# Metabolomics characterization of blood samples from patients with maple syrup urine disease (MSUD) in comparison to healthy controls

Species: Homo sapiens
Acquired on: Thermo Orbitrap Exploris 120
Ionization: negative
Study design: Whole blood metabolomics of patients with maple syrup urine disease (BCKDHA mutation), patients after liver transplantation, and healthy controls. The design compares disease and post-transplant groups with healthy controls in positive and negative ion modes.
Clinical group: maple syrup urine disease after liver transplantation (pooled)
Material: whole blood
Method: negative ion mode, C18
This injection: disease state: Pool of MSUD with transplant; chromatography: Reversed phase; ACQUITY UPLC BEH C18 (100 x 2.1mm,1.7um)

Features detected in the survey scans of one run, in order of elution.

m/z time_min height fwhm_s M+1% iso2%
544.3411 2.56 1.3e5 4 - -
574.4559 2.56 1.1e5 10 - -
700.5288 2.56 1.1e5 4 - -
916.5180 2.56 1.1e5 2 - -
379.2256 2.56 1.0e5 4 - -
173.9547 2.56 9.7e4 2 - -
342.2694 2.56 9.2e4 4 - -
283.2694 2.56 8.9e4 2 - -
236.9769 2.56 8.7e4 8 - -
745.4661 2.56 8.5e4 5 - -
374.2770 2.56 8.2e4 6 - -
367.2440 2.56 7.2e4 1 - -
570.4822 2.56 6.5e4 2 - -
813.5120 2.57 3.5e5 16 - -
871.6910 2.57 3.3e5 26 - -
815.5642 2.57 2.2e5 6 - -
800.4721 2.57 2.0e5 9 - -
811.4964 2.57 1.7e5 6 - -
716.5705 2.57 1.3e5 5 - -
785.4804 2.57 1.2e5 9 - -
712.4403 2.57 1.2e5 2 - -
873.4958 2.57 1.2e5 7 - -
627.4138 2.57 9.8e4 4 - -
547.4370 2.57 9.5e4 11 - -
870.5135 2.57 9.0e4 8 - -
862.5447 2.57 8.6e4 13 - -
632.3935 2.57 6.8e4 3 - -
901.5272 2.57 1.6e5 4 - -
522.3213 2.57 1.5e5 5 - -
669.3620 2.57 1.3e5 2 - -
552.4630 2.57 9.9e4 2 - -
344.2696 2.57 9.4e4 3 - -
585.5103 2.57 9.2e4 5 - -
482.2545 2.57 9.0e4 5 - -
636.4480 2.57 8.8e4 7 - -
545.4213 2.57 8.1e4 7 - -
142.9752 2.57 7.1e4 4 - -
691.4015 2.57 6.8e4 2 - -
772.4777 2.57 6.3e4 4 - -
852.5027 2.57 6.2e4 2 - -
888.5247 2.57 5.6e4 3 - -
765.5188 2.57 5.3e4 1 - -
828.5034 2.58 6.3e5 9 59 -
573.4526 2.58 2.2e5 10 - -
715.5672 2.58 1.7e5 2 - -
872.5298 2.58 1.2e5 4 - -
554.3696 2.58 1.1e5 2 - -
413.3636 2.58 1.1e5 2 - -
497.1672 2.58 9.1e4 3 - -
804.6122 2.58 7.7e4 3 - -
85.1715 2.58 7.0e4 12 - -
71.0138 2.58 6.7e4 13 - -
820.5347 2.58 5.8e4 2 - -
810.4929 2.58 3.1e5 11 - -
585.3522 2.58 3.1e5 2 - -
876.5163 2.58 2.7e5 5 - -
784.4772 2.58 2.6e5 10 - -
949.5291 2.58 2.4e5 4 44 -
872.6943 2.58 2.2e5 21 - -
856.5342 2.58 2.0e5 14 61 -
581.4788 2.58 1.5e5 4 - -
865.5081 2.58 1.3e5 5 - -
659.5470 2.58 1.3e5 5 - -
569.4790 2.58 1.2e5 6 - -
657.4778 2.58 1.1e5 8 - -
255.2100 2.58 5.3e4 3 - -
664.3812 2.59 2.3e5 5 33 -
242.1762 2.59 1.5e5 5 - -
778.5969 2.59 1.4e5 2 55 -
788.5251 2.59 6.7e5 8 46 19
610.3729 2.59 1.4e5 5 - -
137.0357 2.59 1.3e5 38 - -
896.4905 2.59 9.7e4 4 - -
558.3331 2.59 8.4e4 4 - -
662.4046 2.59 7.4e4 3 - -
721.4815 2.59 7.0e4 2 - -
388.2764 2.59 1.5e5 5 - -
508.3406 2.59 1.2e5 4 - -
836.5084 2.59 9.0e4 6 - -
168.9894 2.59 8.9e4 6 - -
690.6044 2.59 8.0e4 8 - -
708.5976 2.59 7.3e4 4 - -
892.6810 2.59 6.8e4 2 - -
608.3936 2.60 1.0e5 4 - -
171.0292 2.60 5.9e4 2 - -
117.0557 2.60 5.1e4 2 - -
888.5607 2.60 3.5e5 8 41 -
847.5533 2.60 9.7e4 6 - -
267.2331 2.60 9.3e4 2 - -
356.2629 2.61 1.3e5 4 - -
588.3671 2.61 8.3e4 5 - -
679.3171 2.61 7.6e4 3 - -
785.5170 2.61 6.5e4 7 - -
873.5331 2.61 6.0e4 2 - -
891.6785 2.61 5.9e4 1 - -
551.4683 2.61 2.1e5 4 - -
903.5429 2.61 1.5e5 8 - -
522.4247 2.61 1.3e5 10 - -
584.4168 2.61 1.0e5 4 - -
877.5244 2.61 8.5e4 4 - -
122.0234 2.61 7.3e4 24 - -
866.5121 2.61 6.9e4 4 - -
712.4922 2.62 1.7e5 11 - -
560.3360 2.62 1.4e5 4 - -
383.3532 2.62 7.5e4 4 - -
495.4057 2.62 7.2e5 5 29 -
872.4931 2.62 2.2e5 9 - -
846.5501 2.62 1.9e5 5 - -
133.0314 2.62 1.3e5 11 - -
891.5788 2.62 1.1e5 9 - -
96.0203 2.62 8.5e4 27 - -
873.6982 2.62 7.8e4 6 - -
84.7235 2.62 6.9e4 8 - -
594.3416 2.63 3.4e5 4 34 -
558.4014 2.63 1.4e5 5 - -
557.5152 2.63 9.4e4 2 - -
467.3743 2.63 9.1e4 5 - -
497.4217 2.63 6.1e4 3 - -
82.0285 2.63 5.4e4 2 - -
899.5121 2.63 5.0e4 2 - -
361.2960 2.63 5.4e5 4 26 -
521.4213 2.63 3.6e5 9 - -
902.5395 2.63 2.6e5 6 - -
606.3779 2.63 2.1e5 4 35 -
505.3324 2.63 1.7e5 4 - -
933.5340 2.63 1.0e5 8 53 -
177.9682 2.63 8.8e4 18 - -
109.0156 2.63 7.4e4 11 - -
708.4458 2.63 7.2e4 5 - -
909.5493 2.63 7.2e4 2 - -
431.1394 2.63 5.8e4 2 - -
812.5086 2.64 6.4e5 17 - -
520.3514 2.64 1.9e5 4 - -
343.2854 2.64 1.9e5 4 - -
347.2803 2.64 1.5e5 4 - -
393.2940 2.64 9.0e4 12 - -
255.2480 2.64 7.8e4 3 - -
598.5036 2.64 6.0e4 6 - -
809.5165 2.64 5.6e4 1 - -
171.0663 2.64 5.4e4 3 - -
297.2799 2.64 3.7e5 15 - -
678.6042 2.64 1.1e5 23 - -
635.0736 2.64 9.6e4 3 - -
421.3688 2.64 8.8e4 4 - -
851.5643 2.64 5.8e4 2 - -
890.5753 2.64 2.3e5 7 - -
882.5137 2.64 1.0e5 9 - -
506.3359 2.64 5.5e4 2 - -
161.9357 2.64 5.5e4 5 - -
658.4903 2.65 5.7e5 6 39 9
66.1663 2.65 1.5e5 7 - -
594.3780 2.65 1.3e5 4 - -
888.6889 2.65 5.1e4 2 - -
885.5515 2.65 5.1e4 2 - -
333.2800 2.65 2.1e5 5 - -
695.4194 2.65 9.6e4 6 - -
617.4764 2.65 6.6e4 7 - -
504.3909 2.65 6.6e4 4 - -
646.4092 2.65 5.7e4 6 - -
532.3410 2.65 5.0e4 2 - -
451.3794 2.66 1.2e5 8 - -
744.4825 2.66 9.0e4 5 - -
863.5661 2.66 8.5e4 8 - -
441.2500 2.66 7.3e4 2 - -
883.5168 2.66 6.8e4 9 - -
355.2855 2.66 6.3e4 4 - -
525.3031 2.66 5.0e4 2 - -
746.5139 2.66 3.1e5 13 - -
703.4556 2.66 3.0e5 7 42 -
788.5044 2.66 1.9e5 11 - -
359.2955 2.66 1.8e5 4 27 -
441.3951 2.66 1.8e5 4 30 -
161.9136 2.66 6.6e4 6 - -
683.1012 2.66 6.1e4 10 - -
439.3066 2.66 5.7e4 2 - -
880.4972 2.66 5.5e4 9 - -
477.3951 2.66 5.3e4 9 - -
798.4926 2.67 5.6e4 2 - -
709.6103 2.67 5.1e4 2 - -
135.8948 2.67 6.0e4 7 - -
887.5825 2.67 5.3e4 5 - -
887.6859 2.68 9.9e4 11 - -
409.3688 2.68 8.5e4 4 - -
845.5068 2.68 5.4e5 3 66 -
859.5168 2.68 4.1e5 13 - -
479.3745 2.68 2.4e5 4 38 -
861.5021 2.68 1.3e5 2 58 -
544.3410 2.68 1.0e5 7 - -
886.5788 2.68 8.5e4 9 - -
885.5306 2.68 6.0e4 5 - -
346.1772 2.69 6.8e5 3 20 -
136.8917 2.69 1.6e5 13 - -
449.3124 2.69 1.5e5 47 - -
427.3794 2.69 7.0e4 4 - -
226.1279 2.69 5.7e4 5 - -
720.4977 2.69 3.4e5 9 - -
821.5664 2.69 2.7e5 11 - -
747.5168 2.69 1.6e5 12 - -
91.0667 2.69 1.5e5 11 - -
92.7260 2.69 1.3e5 7 - -
92.8375 2.69 6.0e4 7 - -
90.9552 2.70 3.6e5 11 - -
847.5147 2.70 1.2e5 5 - -
874.5452 2.70 6.7e4 12 - -
822.5294 2.70 6.4e4 2 - -
128.9605 2.70 6.2e4 6 - -
185.1183 2.70 5.2e4 8 - -
900.5949 2.70 2.3e5 14 61 -
523.4372 2.70 1.0e5 14 37 -
844.5353 2.70 5.9e4 8 - -
89.3979 2.70 5.1e4 7 - -
408.2788 2.70 5.0e4 1 - -
590.3830 2.71 2.4e5 4 - -
822.5694 2.71 1.4e5 10 33 -
202.0384 2.71 2.5e5 16 - -
165.0408 2.71 2.1e5 2 - -
439.3794 2.71 8.2e4 8 - -
794.5482 2.71 8.0e4 12 - -
729.4717 2.71 7.8e4 9 - -
736.4769 2.71 6.0e4 2 - -
295.2643 2.72 4.3e5 7 21 -
860.5269 2.72 2.5e5 9 - -
806.5824 2.72 1.8e5 10 31 -
789.5093 2.72 7.8e4 9 - -
800.5086 2.72 7.8e4 12 - -
843.5222 2.72 5.6e4 2 - -
721.5009 2.72 1.5e5 10 - -
413.3062 2.72 1.3e5 4 - -
293.1396 2.72 5.0e4 4 - -
397.3688 2.73 4.3e5 4 27 -
856.4965 2.73 2.3e5 14 52 -
768.4825 2.73 1.5e5 16 55 -
393.3739 2.73 1.1e5 8 - -
588.3672 2.73 7.2e4 5 - -
370.2786 2.73 1.3e5 4 - -
861.5318 2.73 1.1e5 8 - -
473.3272 2.73 6.9e4 4 - -
775.5619 2.73 6.4e4 3 - -
858.6788 2.73 6.4e4 8 - -
417.2109 2.73 5.0e4 6 - -
884.5296 2.73 1.5e5 12 - -
112.0516 2.73 5.5e4 5 - -
679.6079 2.74 5.6e4 7 - -
386.3276 2.74 9.1e4 4 - -
68.9957 2.74 5.2e4 2 - -
369.3010 2.75 1.2e5 7 38 -
423.3845 2.75 7.6e4 4 - -
196.0252 2.75 5.7e4 9 - -
311.9816 2.75 5.1e4 4 - -
933.5903 2.75 5.0e4 4 - -
201.0420 2.75 5.0e4 3 - -
795.5506 2.75 6.0e4 12 - -
575.4684 2.76 2.3e5 16 48 -
568.3986 2.76 1.1e5 4 42 -
591.3894 2.76 1.2e5 4 - -
397.3323 2.76 8.2e4 5 - -
822.6127 2.76 5.9e4 3 - -
780.5828 2.77 1.1e5 15 - -
839.5270 2.77 9.4e4 11 - -
673.4718 2.77 9.2e4 8 - -
94.2857 2.77 9.1e4 7 - -
892.5903 2.77 6.4e4 6 - -
435.3480 2.77 5.3e4 5 - -
793.5797 2.77 4.3e5 12 - -
466.3304 2.77 2.8e5 4 19 -
568.4948 2.77 1.6e5 8 34 -
618.4142 2.77 1.5e5 5 - -
415.3220 2.77 5.6e4 4 - -
831.5227 2.77 2.9e5 8 - -
507.3810 2.77 6.3e4 8 - -
794.4979 2.78 2.1e5 9 - -
284.2560 2.78 9.4e4 1 - -
594.5105 2.78 2.2e5 9 43 -
571.4693 2.78 8.6e4 8 - -
173.0455 2.78 7.1e4 13 - -
117.0207 2.78 6.8e4 50 - -
117.0557 2.78 5.1e4 5 - -
549.4527 2.79 2.4e5 6 - -
841.5429 2.79 1.5e5 8 - -
622.3729 2.79 1.5e5 4 - -
833.5377 2.79 1.1e5 6 - -
597.4852 2.79 9.6e4 5 - -
479.3381 2.79 7.1e4 1 - -
171.0295 2.79 5.9e4 5 - -
476.3463 2.79 4.9e4 4 - -
830.5192 2.79 7.1e5 7 - -
778.5770 2.79 6.6e5 17 63 -
367.3581 2.79 4.4e5 8 30 -
493.3537 2.79 2.2e5 4 41 -
802.5601 2.79 2.1e5 8 - -
344.2850 2.79 1.9e5 3 - -
572.3724 2.79 1.5e5 3 - -
847.5815 2.79 1.3e5 10 - -
165.0408 2.79 1.3e5 2 - -
330.2731 2.79 1.2e5 5 - -
833.6104 2.79 1.2e5 13 - -
80.0016 2.79 1.1e5 9 - -
555.4420 2.79 1.1e5 9 - -
820.5128 2.79 1.0e5 3 - -
407.3010 2.79 9.0e4 20 - -
368.2419 2.79 8.9e4 4 - -
71.0671 2.79 8.7e4 2 - -
743.5985 2.79 8.1e4 5 - -
615.5389 2.79 7.2e4 2 - -
630.4140 2.79 7.1e4 3 - -
756.4822 2.79 5.3e4 8 - -
802.5235 2.79 5.3e4 2 - -
770.4978 2.80 7.1e5 10 - -
388.2924 2.80 5.1e5 4 12 38
70.8163 2.80 4.4e5 4 - -
629.5548 2.80 2.6e5 4 35 -
351.2516 2.80 2.2e5 4 25 -
539.5048 2.80 2.1e5 4 31 -
284.2571 2.80 2.0e5 3 - -
381.2412 2.80 1.8e5 4 - -
343.2854 2.80 1.5e5 5 - -
926.6102 2.80 1.1e5 12 72 -
70.8157 2.80 1.1e5 5 - -
859.5537 2.80 1.1e5 7 - -
580.4945 2.80 8.9e4 4 - -
698.4850 2.80 8.8e4 7 - -
402.3081 2.80 8.7e4 2 - -
503.4107 2.80 8.2e4 14 - -
705.4869 2.80 7.2e4 4 - -
820.5624 2.80 6.7e4 4 - -
217.0504 2.80 5.1e4 7 - -
834.5505 2.80 3.5e5 8 53 -
589.5180 2.80 9.3e4 3 - -
460.2242 2.80 8.7e4 3 - -
383.1896 2.80 8.6e4 4 - -
932.5864 2.80 8.5e4 8 - -
785.5162 2.80 6.8e4 5 - -
823.5325 2.80 6.8e4 13 - -
730.4679 2.80 6.7e4 6 - -
90.0277 2.80 6.5e4 17 - -
815.5641 2.80 5.3e4 6 - -
652.4198 2.80 5.1e4 3 - -
127.0013 2.81 6.6e5 65 - -
329.2698 2.81 5.3e5 4 - -
840.5393 2.81 3.0e5 9 - -
433.3326 2.81 1.5e5 4 - -
298.2834 2.81 1.2e5 14 - -
459.2262 2.81 1.1e5 3 - -
795.5015 2.81 1.0e5 16 - -
930.5690 2.81 8.8e4 8 - -
553.3748 2.81 7.1e4 3 - -
744.6015 2.81 6.5e4 2 - -
220.9602 2.81 5.3e4 9 - -
828.5407 2.81 5.2e4 6 - -
858.5493 2.81 1.9e5 7 - -
550.3517 2.81 1.2e5 3 - -
335.2958 2.81 1.2e5 4 - -
794.5831 2.81 1.1e5 11 - -
777.5639 2.81 7.6e4 6 - -
382.2446 2.81 7.4e4 2 - -
157.0870 2.81 7.4e4 33 - -
851.5405 2.81 7.0e4 7 - -
238.9689 2.81 6.6e4 9 - -
893.5390 2.81 6.6e4 6 - -
147.0470 2.81 5.4e4 3 - -
874.5812 2.82 3.7e5 8 - -
818.5206 2.82 2.3e5 8 - -
605.4062 2.82 1.1e5 3 - -
729.6256 2.82 9.2e4 4 - -
641.5726 2.82 7.2e4 3 - -
894.6230 2.82 6.4e4 3 - -
758.4977 2.82 6.0e4 8 - -
177.0383 2.82 5.9e4 20 - -
619.4611 2.82 5.3e4 2 - -
417.3222 2.82 4.7e5 5 24 -
832.5338 2.82 1.8e5 8 - -
93.8458 2.82 1.6e5 13 - -
211.1340 2.82 8.5e4 12 - -
453.3951 2.82 7.7e4 14 - -
227.0148 2.82 7.3e4 17 - -
115.0401 2.82 7.0e4 12 - -
465.3250 2.82 5.1e4 5 - -
857.6750 2.82 1.0e5 29 - -
666.4360 2.82 1.0e5 3 - -
286.2746 2.82 1.0e5 3 - -
93.9573 2.82 8.9e4 11 - -
846.5504 2.83 5.5e5 6 47 -
771.5011 2.83 3.2e5 11 - -
872.5658 2.83 2.1e5 12 60 -
838.5236 2.83 1.8e5 12 - -
875.5845 2.83 1.7e5 13 - -
745.4858 2.83 8.9e4 6 - -
748.5036 2.83 8.8e4 7 - -
383.3168 2.83 8.4e4 5 - -
387.2960 2.83 8.1e4 3 - -
185.1183 2.83 5.9e4 23 - -
826.5233 2.83 5.8e4 15 - -
768.5487 2.83 5.7e4 1 - -
403.3051 2.83 1.4e5 4 - -
822.5294 2.83 1.3e5 13 - -
866.5186 2.83 8.4e4 11 - -
916.5922 2.83 7.9e4 16 - -
173.0819 2.83 7.2e4 12 - -
78.9189 2.84 7.0e5 7 - -
165.0408 2.84 5.5e5 2 - -
